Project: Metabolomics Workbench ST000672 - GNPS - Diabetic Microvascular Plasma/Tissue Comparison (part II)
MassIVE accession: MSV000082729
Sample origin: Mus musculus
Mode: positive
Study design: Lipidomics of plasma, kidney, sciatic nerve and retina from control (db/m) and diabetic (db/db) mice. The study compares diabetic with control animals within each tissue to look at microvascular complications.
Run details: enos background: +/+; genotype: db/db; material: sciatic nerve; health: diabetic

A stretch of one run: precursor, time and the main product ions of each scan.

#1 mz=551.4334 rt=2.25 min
m/z,I
295.195,1.00
551.436,0.87
464.316,0.11
491.262,0.06
534.179,0.04
221.089,0.04
222.089,0.04
281.048,0.03
370.123,0.03
184.075,0.03

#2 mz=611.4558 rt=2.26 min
m/z,I
295.195,1.00
551.435,0.84
524.368,0.36
184.074,0.09
356.074,0.05
355.222,0.04
551.308,0.04

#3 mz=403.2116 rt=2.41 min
m/z,I
403.210,1.00
321.218,0.09
320.112,0.04
298.988,0.01

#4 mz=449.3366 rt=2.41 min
m/z,I
449.339,1.00
59.064,0.45
345.226,0.02
58.890,0.01

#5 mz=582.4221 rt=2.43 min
m/z,I
524.371,1.00
582.425,0.15
184.073,0.11
506.362,0.06
104.107,0.03

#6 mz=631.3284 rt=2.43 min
m/z,I
546.354,1.00
631.326,0.71
487.280,0.41
341.304,0.05
519.995,0.04
327.221,0.03
547.354,0.02
546.392,0.02

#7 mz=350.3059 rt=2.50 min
m/z,I
350.301,1.00
98.984,0.18
308.160,0.12
196.154,0.09
88.115,0.08
254.992,0.08
267.144,0.05
113.061,0.05
308.206,0.05
290.134,0.05

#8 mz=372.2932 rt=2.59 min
m/z,I
372.299,1.00
355.108,0.67
355.215,0.20
88.111,0.10
100.111,0.07
88.118,0.06
59.063,0.05
331.246,0.04
67.063,0.03
98.100,0.03

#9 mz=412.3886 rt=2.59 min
m/z,I
412.389,1.00
59.064,0.30
100.114,0.15
88.119,0.04
88.111,0.03
395.388,0.01
87.045,0.01
83.090,0.01
83.084,0.01

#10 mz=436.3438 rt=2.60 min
m/z,I
391.285,1.00
149.022,0.93
125.000,0.27
167.034,0.20
184.074,0.20
86.095,0.13
57.076,0.10
419.253,0.10
279.151,0.09
363.296,0.09

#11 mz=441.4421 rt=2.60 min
m/z,I
441.443,1.00
88.114,0.58
321.219,0.33
383.320,0.11
381.228,0.03
321.196,0.03
88.085,0.02
59.061,0.02

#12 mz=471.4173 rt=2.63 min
m/z,I
413.265,1.00
471.418,0.37
88.113,0.21
309.209,0.11
310.214,0.08
351.218,0.07
372.341,0.07
301.146,0.05
383.180,0.05
411.217,0.05

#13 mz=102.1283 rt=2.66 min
m/z,I
102.129,1.00
60.048,0.54
60.084,0.27
58.069,0.01
74.099,0.01

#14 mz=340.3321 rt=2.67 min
m/z,I
59.062,1.00
340.329,0.78
282.286,0.20
88.111,0.11
280.099,0.09
239.140,0.08
155.072,0.07
84.083,0.07
102.126,0.05
213.121,0.05

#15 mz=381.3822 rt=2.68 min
m/z,I
100.113,1.00
381.382,0.60
364.321,0.42
260.956,0.29
321.209,0.21
363.313,0.12
321.010,0.11
321.165,0.11
280.094,0.08
83.087,0.06

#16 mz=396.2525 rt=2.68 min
m/z,I
396.255,1.00
340.188,0.19
324.159,0.07
352.199,0.06
296.134,0.05
381.227,0.04
379.250,0.03
310.141,0.03
322.172,0.03
323.165,0.02

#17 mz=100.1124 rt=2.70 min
m/z,I
55.058,1.00
100.114,0.78
83.087,0.68
53.041,0.06
59.062,0.02

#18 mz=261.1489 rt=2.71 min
m/z,I
98.977,1.00
141.005,0.49
160.039,0.47
139.999,0.43
201.062,0.38
99.981,0.38
158.999,0.35
159.034,0.34
159.998,0.13
141.040,0.08

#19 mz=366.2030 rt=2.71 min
m/z,I
279.093,1.00
88.115,0.25
282.183,0.13
201.049,0.11
223.105,0.11
279.183,0.07
169.103,0.06
149.022,0.05
243.989,0.05
324.250,0.04

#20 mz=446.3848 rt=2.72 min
m/z,I
446.386,1.00
297.276,0.58
342.016,0.10
100.110,0.04

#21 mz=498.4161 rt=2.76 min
m/z,I
466.330,1.00
294.318,0.30
372.973,0.27
448.325,0.17
312.323,0.12
336.326,0.11
216.061,0.09
379.373,0.08
365.355,0.06
344.935,0.06

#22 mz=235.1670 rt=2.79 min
m/z,I
179.107,1.00
57.075,0.30
193.122,0.11

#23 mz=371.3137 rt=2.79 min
m/z,I
354.345,1.00
59.065,0.59
355.071,0.36
371.313,0.27
87.041,0.12
129.057,0.11
59.074,0.07
111.041,0.07
73.049,0.06
55.055,0.05

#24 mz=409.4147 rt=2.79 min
m/z,I
149.023,1.00
392.289,0.70
150.028,0.47
409.418,0.31
167.033,0.14
168.037,0.11
280.161,0.08
279.158,0.03
113.135,0.03
392.340,0.03

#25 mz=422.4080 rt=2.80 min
m/z,I
422.409,1.00
379.371,0.24
405.359,0.16
319.292,0.15
391.300,0.09
149.023,0.07
88.113,0.07
336.326,0.07
365.357,0.06
133.095,0.06

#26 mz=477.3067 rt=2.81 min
m/z,I
102.123,1.00
252.059,0.63
295.100,0.51
59.070,0.41
312.937,0.35
59.062,0.30
459.352,0.21
394.216,0.20

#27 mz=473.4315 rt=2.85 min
m/z,I
413.265,1.00
88.112,0.58
473.438,0.51
430.298,0.46
301.134,0.10
161.020,0.10
332.326,0.09
415.223,0.08
414.272,0.08
413.234,0.05

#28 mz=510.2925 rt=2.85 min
m/z,I
510.290,1.00
449.241,0.44
104.108,0.20
184.074,0.13
508.773,0.04
86.099,0.03
492.347,0.03
167.975,0.03
124.943,0.02

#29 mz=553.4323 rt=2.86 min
m/z,I
466.333,1.00
553.432,0.82
495.372,0.38
493.220,0.31
88.115,0.12
504.272,0.09
312.330,0.07
448.316,0.06

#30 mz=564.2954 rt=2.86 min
m/z,I
504.277,1.00
443.225,0.68
564.301,0.35
461.234,0.06
161.962,0.03
235.993,0.03

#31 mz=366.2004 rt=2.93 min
m/z,I
279.093,1.00
88.114,0.40
366.204,0.33
201.047,0.15
223.109,0.06
282.180,0.06
139.020,0.05
283.179,0.04
349.298,0.03
181.065,0.03

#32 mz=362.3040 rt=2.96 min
m/z,I
327.290,1.00
345.301,0.69
362.300,0.17
253.251,0.14
271.262,0.08
172.944,0.08
253.260,0.07
283.250,0.05
240.990,0.05
241.991,0.05

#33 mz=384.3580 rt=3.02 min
m/z,I
324.229,1.00
59.064,0.36
323.227,0.27
102.129,0.13
88.114,0.12
227.122,0.09
331.295,0.09
288.923,0.08
123.121,0.08
260.891,0.08

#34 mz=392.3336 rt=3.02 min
m/z,I
149.023,1.00
150.027,0.51
167.034,0.11
280.164,0.07
168.038,0.06
234.204,0.05
279.159,0.04
71.087,0.03
121.029,0.02
262.151,0.02

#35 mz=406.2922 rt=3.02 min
m/z,I
406.293,1.00
266.171,0.32
324.232,0.16
283.269,0.12
389.335,0.10
348.318,0.10
223.060,0.05
323.212,0.03

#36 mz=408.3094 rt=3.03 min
m/z,I
149.023,1.00
408.307,0.83
250.178,0.69
391.286,0.48
221.175,0.45
266.172,0.26
406.290,0.17
362.302,0.17
167.033,0.13
279.160,0.10

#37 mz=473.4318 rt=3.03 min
m/z,I
473.433,1.00
88.114,0.76
413.269,0.35
88.077,0.04
414.271,0.03

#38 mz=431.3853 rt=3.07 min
m/z,I
431.389,1.00
312.300,0.21
244.191,0.15
371.232,0.06
311.289,0.04
103.133,0.03
191.142,0.02
227.093,0.01

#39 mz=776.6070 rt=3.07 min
m/z,I
391.284,1.00
776.610,0.54
661.616,0.46
149.023,0.42
244.191,0.29
167.032,0.14
716.526,0.12
279.163,0.10
491.258,0.10
261.155,0.06

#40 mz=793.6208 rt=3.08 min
m/z,I
689.495,1.00
391.282,0.31
509.211,0.27
733.469,0.22
615.472,0.18
367.286,0.11
673.507,0.11
733.513,0.11
711.512,0.11
776.601,0.09

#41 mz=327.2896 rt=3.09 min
m/z,I
327.290,1.00
98.985,0.17
174.991,0.09
250.997,0.07
152.061,0.04
153.071,0.03
215.029,0.03
228.100,0.03
57.074,0.02
233.039,0.02

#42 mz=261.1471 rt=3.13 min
m/z,I
160.036,1.00
98.976,1.00
201.026,0.56
159.996,0.40
140.002,0.37
201.062,0.37
99.983,0.34
159.003,0.33
141.016,0.25
114.068,0.23

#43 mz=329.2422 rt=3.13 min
m/z,I
329.243,1.00
98.985,0.19
174.993,0.09
252.998,0.07
176.993,0.05
312.298,0.03
251.003,0.03
253.021,0.02
62.065,0.02
270.142,0.01

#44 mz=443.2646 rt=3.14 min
m/z,I
323.227,1.00
443.259,0.76
383.253,0.17
309.210,0.17
425.375,0.09
383.290,0.06
341.242,0.03
256.263,0.02

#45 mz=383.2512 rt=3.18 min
m/z,I
323.225,1.00
383.248,0.25
341.237,0.02
309.210,0.02
322.219,0.02

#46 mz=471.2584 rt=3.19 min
m/z,I
328.295,1.00
471.255,0.52
413.267,0.46
454.307,0.37
436.290,0.35
327.288,0.21
454.276,0.13
328.329,0.06
59.066,0.03
453.293,0.03

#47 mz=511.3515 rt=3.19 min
m/z,I
511.350,1.00
59.063,0.19
451.249,0.04
370.337,0.04
429.234,0.01
370.359,0.01
104.110,0.01

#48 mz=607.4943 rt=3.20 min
m/z,I
323.226,1.00
607.495,0.49
547.243,0.21
508.180,0.09
487.115,0.06
590.390,0.05
547.277,0.03

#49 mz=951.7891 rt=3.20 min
m/z,I
667.517,1.00
951.779,0.14
891.756,0.07
607.502,0.04
323.224,0.04
309.201,0.04
607.480,0.03
891.510,0.02
891.544,0.02

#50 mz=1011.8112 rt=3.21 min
m/z,I
667.521,1.00
309.203,0.08
727.534,0.07
951.794,0.06
727.559,0.04
951.747,0.04
367.269,0.03

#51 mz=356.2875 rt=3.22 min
m/z,I
227.126,1.00
339.321,0.56
88.114,0.42
242.917,0.30
297.281,0.20
339.283,0.14
93.071,0.07

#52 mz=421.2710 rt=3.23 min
m/z,I
421.274,1.00
169.026,0.62
256.998,0.16
113.002,0.13
326.039,0.09
253.253,0.04
363.223,0.04
256.960,0.04
71.091,0.03
169.053,0.02

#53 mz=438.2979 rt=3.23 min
m/z,I
421.269,1.00
169.026,0.71
438.298,0.28
113.001,0.12
397.292,0.02
239.144,0.02

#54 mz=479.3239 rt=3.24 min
m/z,I
88.113,1.00
89.117,0.25
479.327,0.24
59.063,0.06

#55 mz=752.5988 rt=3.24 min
m/z,I
408.304,1.00
752.609,0.38
362.299,0.32
221.174,0.30
362.246,0.24
250.176,0.17
361.235,0.15
391.291,0.14
367.285,0.13
690.505,0.13

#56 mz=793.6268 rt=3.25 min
m/z,I
408.307,1.00
793.630,0.89
221.175,0.47
250.177,0.41
362.302,0.22
266.172,0.18
391.285,0.14
220.169,0.10
776.610,0.06
249.173,0.05

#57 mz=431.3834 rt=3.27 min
m/z,I
431.384,1.00
416.237,0.18
373.185,0.16
401.218,0.14
388.217,0.10
228.191,0.10
244.189,0.05
175.151,0.05
244.253,0.04
209.179,0.04

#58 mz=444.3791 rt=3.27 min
m/z,I
444.379,1.00
59.063,0.31
427.297,0.03
384.251,0.02
324.226,0.02
311.293,0.01
315.182,0.01
384.282,0.01

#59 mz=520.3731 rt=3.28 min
m/z,I
433.284,1.00
520.380,0.26
375.214,0.12
100.111,0.09
355.056,0.07
503.307,0.04
389.231,0.04
258.180,0.02
231.155,0.02

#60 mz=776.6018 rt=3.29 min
m/z,I
391.284,1.00
776.605,0.32
149.022,0.29
279.159,0.20
661.610,0.15
167.035,0.14
591.543,0.07
386.316,0.06
261.143,0.05
591.383,0.03
